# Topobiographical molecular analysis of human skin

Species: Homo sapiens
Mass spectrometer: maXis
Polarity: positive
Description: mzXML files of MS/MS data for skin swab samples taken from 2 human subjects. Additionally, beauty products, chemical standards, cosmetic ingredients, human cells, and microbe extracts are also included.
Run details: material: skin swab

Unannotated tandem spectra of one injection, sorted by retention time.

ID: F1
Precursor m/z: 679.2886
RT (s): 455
93.0691[3]
130.0930[2]
147.1150[3]
190.1084[2]
195.0391[2]
207.1080[2]
284.2794[2]
313.2643[2]
315.7856[2]
337.1046[35]
338.1098[14]
339.1157[4]
365.0064[2]
365.1362[100]
366.1410[16]
367.1393[2]
385.9565[3]
453.2831[2]
468.7414[2]
485.2821[2]
563.4036[2]
566.8873[2]
594.5034[3]
610.8800[2]
632.3647[2]
645.3661[2]
660.2818[2]
664.4473[2]
675.4366[3]
676.4586[2]
677.4096[3]

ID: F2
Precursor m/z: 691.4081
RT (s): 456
109.1003[28]
135.0839[25]
142.9429[25]
171.1208[28]
187.1100[28]
195.0668[26]
213.0561[24]
217.1914[25]
249.1531[22]
264.2356[26]
265.1058[42]
279.2362[22]
280.1839[22]
283.2643[22]
287.1459[24]
298.2626[30]
335.0593[25]
337.1042[25]
348.1193[28]
349.2146[24]
360.2204[28]
362.9654[22]
365.1430[25]
455.3340[25]
472.3556[24]
499.3374[29]
571.4176[100]
572.3491[22]
572.4164[76]
574.4221[24]
591.4469[29]
592.4879[24]
676.4737[28]
688.4518[24]
688.5480[26]
689.1250[24]

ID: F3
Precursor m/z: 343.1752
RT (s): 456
91.0555[7]
97.1017[8]
105.0333[64]
106.0376[14]
107.0466[7]
162.8327[6]
163.0434[7]
163.0763[100]
164.0769[18]
169.1523[8]
233.2257[7]
267.0128[7]
279.2386[4]
296.2469[9]
297.1991[6]
341.2839[7]

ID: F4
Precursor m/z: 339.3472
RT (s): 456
94.0730[4]
95.0865[3]
96.0874[3]
97.0992[4]
105.0353[9]
111.0874[4]
116.9747[4]
123.1162[3]
125.1314[6]
130.0929[4]
149.1343[5]
161.1309[3]
163.0779[8]
163.1448[4]
167.1412[4]
178.1758[3]
185.1551[3]
199.1732[4]
209.1445[4]
217.0713[3]
219.2092[5]
223.2091[4]
227.2016[4]
233.2205[4]
237.2300[3]
251.2383[4]
265.0184[3]
269.0017[4]
279.2760[3]
283.2442[4]
303.3067[4]
304.3231[4]
317.0340[3]
321.2075[4]
321.3213[9]
337.1051[100]

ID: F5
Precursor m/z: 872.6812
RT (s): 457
95.0843[9]
97.1036[9]
105.0298[9]
109.1075[9]
111.0874[11]
121.1041[9]
133.0887[9]
151.1558[11]
153.0902[9]
183.1009[10]
189.1171[8]
201.0154[9]
212.1747[9]
221.1121[10]
221.1417[11]
235.1283[9]
251.1783[9]
261.2382[8]
283.2040[10]
294.2141[8]
302.1279[8]
309.2776[100]
310.2799[20]
323.2348[11]
377.2364[10]
379.7818[8]
493.4056[9]
518.1638[9]
595.3274[10]
595.3759[8]
602.3730[9]
765.5287[13]
788.5634[9]
804.8615[9]
833.4341[9]
855.6156[13]

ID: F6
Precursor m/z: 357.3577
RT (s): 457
86.0037[4]
105.0345[51]
110.1067[4]
111.0853[5]
115.0788[4]
125.0989[5]
125.1364[5]
135.1164[7]
149.1331[6]
153.1279[5]
154.1277[4]
157.1185[5]
163.0745[100]
163.1492[6]
164.0775[4]
165.1659[4]
167.1440[6]
171.1376[10]
175.9797[4]
177.1627[7]
191.1769[6]
195.1745[6]
209.1867[6]
213.1820[7]
219.2095[4]
221.2274[6]
233.2252[13]
237.2203[6]
251.2310[10]
253.2435[4]
265.2589[6]
285.7360[4]
303.3037[18]
321.3128[20]
322.3220[10]
339.3199[5]

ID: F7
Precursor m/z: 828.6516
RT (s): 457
95.0824[4]
109.1012[5]
149.1331[4]
165.0604[6]
177.1210[5]
195.1306[4]
199.1647[4]
201.1113[6]
233.0695[5]
233.1727[4]
238.8850[4]
265.1575[4]
291.2170[4]
296.2400[4]
307.2576[5]
308.9748[5]
309.2772[100]
310.2843[32]
323.1096[5]
333.2564[4]
338.1198[4]
347.2109[5]
353.2128[4]
353.3062[4]
365.2987[4]
392.2119[4]
397.2507[4]
445.2332[5]
455.3212[4]
465.3850[5]
486.3949[4]
693.5373[5]
811.5752[8]
812.5784[12]
825.5847[4]
826.5371[6]

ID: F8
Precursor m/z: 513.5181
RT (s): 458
93.0690[4]
95.0835[7]
97.0624[4]
97.1016[4]
109.1010[11]
123.1134[7]
125.1313[4]
132.1557[4]
137.1321[5]
139.1114[4]
151.1479[7]
153.0932[4]
155.1092[4]
155.1736[6]
159.1343[4]
201.1620[4]
221.2251[8]
222.2334[6]
239.2374[100]
240.2384[22]
257.2472[59]
258.2527[18]
259.2489[4]
263.1603[4]
275.2609[6]
276.2700[8]
317.0338[4]
333.2890[4]
435.3078[4]
453.3318[10]
454.3367[4]
469.3242[5]
495.3441[4]
510.3560[9]
511.2034[4]
511.3564[6]

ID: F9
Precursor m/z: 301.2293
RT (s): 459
96.8725[6]
103.0809[6]
109.1012[7]
110.1067[12]
123.1199[5]
126.0999[6]
131.1086[6]
132.1145[6]
135.1208[6]
138.1326[6]
139.1114[6]
145.0888[8]
164.1547[4]
187.1589[5]
189.8780[7]
202.8973[6]
210.1895[5]
217.2001[5]
220.2021[5]
222.2281[11]
239.2392[5]
240.2353[9]
241.2332[5]
257.2476[27]
258.2511[100]
259.2525[14]
263.1700[5]
275.2599[5]
277.2560[11]

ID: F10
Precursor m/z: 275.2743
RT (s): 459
97.0645[6]
97.1017[7]
103.0747[7]
110.1067[7]
117.0919[11]
129.0925[6]
131.1036[6]
173.1498[6]
187.1682[5]
191.1625[6]
220.2202[6]
257.1728[6]
257.2471[100]
258.2491[26]

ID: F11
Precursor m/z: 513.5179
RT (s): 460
95.0836[10]
109.1019[15]
123.1189[17]
125.1349[7]
135.1209[5]
137.1353[8]
139.1466[5]
141.1626[10]
143.1102[6]
147.0474[5]
147.1197[6]
165.0885[6]
210.1147[6]
221.2270[27]
238.9189[6]
239.2370[100]
240.2403[16]
249.1405[6]
257.2482[91]
257.2982[6]
258.2550[12]
275.2605[28]
276.2594[11]
284.2658[6]
327.2259[6]
354.2502[7]
372.2649[6]
404.2143[6]
451.1095[6]
453.3345[7]
460.8152[6]
493.4146[7]
496.3384[6]
496.3782[7]
510.3504[23]
511.3413[10]

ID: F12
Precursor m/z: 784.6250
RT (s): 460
121.0964[9]
135.1278[9]
138.1376[9]
168.9455[8]
189.0926[9]
189.1515[10]
219.1150[9]
266.1655[16]
295.0776[11]
301.2059[10]
309.2783[100]
310.2064[9]
310.2819[32]
311.2859[8]
320.8798[9]
343.1843[8]
347.2221[8]
398.3195[9]
399.1374[9]
412.1885[9]
532.4827[10]
553.5077[9]
583.4576[9]
594.3867[8]
625.2991[10]
687.5183[10]
748.4988[9]
751.5186[6]
763.1158[9]
767.0646[11]
767.5399[14]
768.5512[12]
772.5981[8]
774.4562[8]
782.4158[8]

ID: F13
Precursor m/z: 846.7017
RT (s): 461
115.1135[43]
117.0953[43]
143.1055[50]
159.1119[41]
160.1368[46]
173.1538[100]
189.0243[43]
193.0918[41]
217.1300[54]
260.2271[41]
263.0638[41]
270.1869[52]
292.2156[50]
318.8600[54]
331.2216[43]
333.1187[59]
334.1029[43]
335.1395[43]
351.1682[48]
365.1374[46]
401.0267[43]
491.3279[46]
508.3711[48]
518.4131[46]
528.2518[57]
547.7131[43]
551.4504[63]
563.3799[43]
580.4407[48]
594.3336[46]
732.4352[48]
779.5445[46]
807.6606[54]
842.9791[48]
843.4427[50]
843.5219[74]

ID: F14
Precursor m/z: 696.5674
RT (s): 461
90.0611[7]
97.0645[8]
107.0878[7]
110.1067[9]
121.0986[8]
133.0832[12]
135.1094[7]
136.1189[7]
149.1332[7]
178.0883[8]
184.1005[7]
217.1446[8]
299.0599[7]
309.2789[100]
310.2775[36]
311.2790[7]
336.7831[8]
337.1773[7]
338.0396[8]
338.1053[9]
341.2275[7]
353.0740[9]
354.2115[7]
363.2440[7]
381.0153[9]
381.1317[8]
432.0039[8]
439.3123[7]
459.3355[8]
486.3908[8]
492.8363[7]
579.2628[8]
655.5233[7]
679.4974[60]
680.5081[10]
681.5131[9]

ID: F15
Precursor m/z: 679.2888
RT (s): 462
125.9602[3]
133.0877[3]
149.0603[3]
165.1243[3]
173.1531[3]
177.0894[3]
177.1079[3]
189.0817[3]
201.1506[3]
205.1041[3]
206.0078[3]
236.1090[3]
258.1942[4]
285.0811[3]
309.2777[10]
313.1763[3]
332.8103[3]
333.2348[3]
334.9247[4]
337.1050[62]
338.1056[14]
353.1607[3]
363.1322[4]
365.1364[100]
366.1418[28]
367.1412[4]
461.2594[3]
474.2764[3]
479.5784[4]
544.3724[3]
662.5880[3]
663.4634[3]
676.4201[4]
676.6188[3]
677.4910[3]
677.5604[3]

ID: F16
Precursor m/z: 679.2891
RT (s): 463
97.9815[2]
123.1200[2]
133.0832[2]
133.0993[2]
136.0494[2]
157.0993[2]
175.1000[3]
183.1091[2]
191.0224[2]
194.1599[2]
291.2071[2]
297.2164[2]
307.2021[2]
309.2792[7]
310.2801[3]
337.1033[52]
338.1113[12]
339.1152[4]
344.1613[2]
353.2991[2]
357.2304[3]
364.3268[3]
365.1353[100]
366.1388[22]
367.1380[4]
369.2200[2]
407.3587[2]
409.3436[2]
423.3689[3]
431.2274[2]
455.2325[2]
467.7132[2]
522.3412[2]
537.3945[2]
612.4094[2]
677.4355[3]

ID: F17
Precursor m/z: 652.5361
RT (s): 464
110.1089[5]
123.1112[4]
132.0621[5]
177.1080[5]
217.1183[7]
269.7035[4]
279.2497[4]
309.2780[16]
310.2816[8]
333.2749[5]
336.6665[5]
336.7359[6]
337.1043[100]
338.1096[34]
339.1191[5]
343.1808[5]
420.3672[5]
437.1481[5]
451.3506[4]
452.3481[4]
463.8896[6]
574.4636[4]
591.4503[4]
593.0355[4]
616.5794[4]
632.4149[4]
635.4712[13]
636.4692[6]
649.3630[5]
650.9245[5]

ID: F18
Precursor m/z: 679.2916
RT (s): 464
103.0889[3]
131.0723[3]
141.0861[4]
149.1454[3]
184.9839[3]
213.1317[3]
222.9760[3]
234.1212[3]
284.3029[5]
333.1696[3]
335.1764[4]
337.1035[58]
338.1066[20]
339.1088[4]
339.2399[3]
342.1172[3]
347.2224[3]
361.7280[4]
364.2396[4]
365.0635[4]
365.1356[100]
366.1395[17]
367.1429[9]
372.2906[4]
390.8077[3]
408.2341[4]
417.2869[4]
422.2201[3]
429.3097[4]
453.2747[3]
502.1142[3]
580.3978[4]
643.1709[4]
649.4644[4]
676.8622[4]
677.3951[3]

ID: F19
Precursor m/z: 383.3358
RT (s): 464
95.0844[62]
105.0703[56]
109.1014[100]
117.0673[71]
135.1233[74]
141.1145[71]
147.1150[74]
149.1345[41]
170.1029[68]
185.1272[59]
186.2218[65]
215.1773[56]
217.0773[74]
236.2069[59]
244.2190[56]
261.2513[68]
273.0774[56]
283.1508[79]
305.2050[59]
314.1942[65]
317.1971[56]
320.2606[56]
338.3395[56]
339.2142[59]
340.1780[62]
340.2074[62]
345.2245[77]
349.1963[68]
359.3419[59]
363.2104[59]
381.1397[59]

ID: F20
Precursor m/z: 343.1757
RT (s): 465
95.0883[7]
105.0338[57]
106.0352[11]
129.0744[8]
163.0752[100]
164.0805[47]
164.1065[7]
200.0470[7]
207.1366[6]
212.0213[7]
217.1681[7]
265.2564[7]
281.2466[5]
289.2153[7]
292.2021[7]
305.2814[7]
309.2022[8]
321.2129[5]
322.2184[6]
339.2159[11]
341.2374[8]
341.2809[5]

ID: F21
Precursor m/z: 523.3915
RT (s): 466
107.0892[68]
111.0455[30]
145.1057[32]
149.0943[27]
181.1127[35]
199.1107[28]
209.1173[34]
211.0901[27]
214.1925[35]
217.0450[28]
228.1270[34]
237.2439[28]
239.0911[30]
270.2882[32]
279.2363[31]
283.1690[24]
301.1736[34]
309.2780[77]
310.2854[65]
338.2297[31]
378.3226[32]
403.0799[28]
422.0974[30]
457.1094[31]
463.3329[27]
482.3736[27]
503.4024[28]
504.4424[31]
506.3198[30]
520.3616[30]
520.4823[75]
521.2153[30]
521.3495[100]
521.4094[58]
521.4427[25]
521.4847[61]

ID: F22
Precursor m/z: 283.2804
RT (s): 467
95.0881[11]
97.0645[22]
97.1037[12]
107.0849[17]
109.1007[10]
111.0806[14]
111.1174[24]
115.0761[16]
121.1007[38]
123.1153[12]
124.1166[14]
125.0960[26]
125.1304[20]
135.1169[43]
136.1189[16]
139.1102[50]
139.1467[18]
143.1090[17]
149.1315[48]
151.1501[28]
153.1286[34]
157.1211[18]
163.1458[28]
167.1403[21]
171.1362[19]
177.1634[36]
181.1618[25]
191.1806[20]
195.1727[33]
205.1943[11]
209.1903[24]
223.2044[12]
227.2032[11]
247.2412[100]
248.2486[17]
265.2517[74]

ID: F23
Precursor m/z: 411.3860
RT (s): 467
105.0381[50]
106.0779[45]
107.0446[57]
119.0831[43]
133.0877[52]
137.1346[48]
143.0912[50]
145.1081[57]
147.0739[57]
147.1173[50]
151.1163[45]
153.1641[48]
156.9971[61]
157.1047[100]
161.0994[45]
161.1297[45]
171.1105[59]
173.1295[52]
189.0434[45]
196.1235[61]
209.1561[43]
251.0466[50]
275.1809[43]
287.2439[50]
292.2258[45]
306.2862[52]
333.2784[43]
340.2182[57]
351.2911[43]
393.3512[39]
396.4200[68]
409.2912[70]

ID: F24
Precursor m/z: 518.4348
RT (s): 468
91.0620[11]
120.0832[8]
123.0824[10]
125.0970[16]
131.0654[10]
151.0819[9]
158.1276[10]
172.1205[9]
189.1116[8]
227.1268[100]
228.1309[14]
242.9248[7]
243.1198[9]
245.1383[95]
246.1407[15]
247.1578[9]
285.7595[7]
291.1865[7]
309.2758[8]
313.2727[89]
314.2757[22]
353.0820[8]
357.3391[7]
363.2191[8]
365.1309[8]
369.3687[8]
419.2261[8]
481.3513[20]
483.3650[72]
484.3746[12]
497.3531[8]
501.3743[8]
503.3473[8]
507.5013[8]
515.3785[12]
516.3849[12]

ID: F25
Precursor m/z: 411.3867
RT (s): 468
105.0339[53]
105.0706[42]
107.0466[82]
107.0939[42]
109.1012[42]
112.0914[58]
122.1049[53]
123.1177[44]
133.1044[56]
142.0761[49]
157.0979[36]
159.1149[58]
175.9665[51]
203.1948[47]
205.1552[49]
224.1263[42]
237.1671[47]
257.2492[42]
287.2639[42]
307.1357[62]
309.2856[51]
310.7984[71]
366.1923[49]
395.3777[100]
408.2960[49]

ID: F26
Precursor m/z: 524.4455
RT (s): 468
95.0494[57]
107.0857[43]
121.0635[45]
133.0824[41]
194.1652[45]
196.1373[43]
205.1096[100]
211.0932[64]
234.1210[55]
241.2603[45]
265.1834[43]
265.2190[48]
267.0647[55]
268.1153[43]
283.1765[32]
285.1850[43]
285.2896[59]
313.2783[43]
329.3006[48]
365.1391[50]
370.0263[43]
391.9441[43]
446.1902[43]
463.4139[52]
479.3947[100]
480.3939[32]
489.5090[43]
507.4261[32]
521.3394[45]
522.3503[68]
522.4089[77]
522.5981[43]

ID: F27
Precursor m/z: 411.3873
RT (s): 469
107.0857[63]
123.1159[66]
128.0621[71]
131.0836[54]
145.1008[71]
147.1197[60]
151.1504[63]
157.0992[77]
163.0739[66]
173.1359[63]
177.0893[60]
178.0697[54]
247.1985[60]
297.2162[54]
322.2239[66]
327.1822[46]
327.2303[60]
339.2213[54]
344.3160[66]
352.2419[54]
355.2262[60]
363.1964[63]
380.3207[74]
382.2387[74]
383.2306[37]
387.2034[63]
393.3587[57]
395.3728[100]
409.3554[74]

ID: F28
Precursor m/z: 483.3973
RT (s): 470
95.0863[26]
112.0906[32]
125.0670[22]
125.0949[49]
133.0924[47]
141.1142[68]
142.1141[24]
151.0821[22]
152.0294[25]
171.0992[45]
217.1329[28]
225.1225[25]
227.1307[40]
228.1330[26]
239.1506[36]
267.1430[26]
285.2800[22]
291.2444[24]
312.2516[33]
339.3277[22]
391.3469[18]
399.8370[24]
415.1206[28]
427.3467[25]
435.3716[21]
436.3684[35]
437.3769[27]
441.3152[27]
445.3632[33]
464.3666[41]
465.3725[26]
468.3438[26]
480.3879[46]
481.1430[31]
481.3183[19]
481.3680[100]

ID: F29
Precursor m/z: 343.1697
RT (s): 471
105.0339[59]
106.0363[13]
109.0993[6]
111.1189[8]
162.9978[6]
163.0759[100]
164.0764[11]
184.1006[7]
237.0449[6]
240.2393[6]
253.2532[7]
263.2283[6]
282.2518[5]
288.1748[6]
300.2628[6]
303.1728[8]
327.1986[4]
328.3317[5]
341.2440[6]

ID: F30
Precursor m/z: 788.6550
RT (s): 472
121.0987[40]
156.1885[42]
159.1169[38]
176.1329[40]
177.1106[44]
181.2011[45]
209.1591[36]
213.1724[44]
217.0803[40]
239.0820[36]
249.0372[36]
255.0601[44]
290.1325[38]
309.2094[35]
310.1331[36]
319.0448[35]
337.1087[62]
338.1143[38]
365.1370[91]
366.1293[38]
368.1549[38]
380.1078[38]
393.3275[36]
419.2469[35]
423.2708[40]
448.3125[47]
451.2323[38]
455.2623[38]
457.0671[36]
691.4857[38]
707.2405[40]
754.0038[42]
765.0730[38]
769.6038[40]
771.5761[100]
772.5858[91]
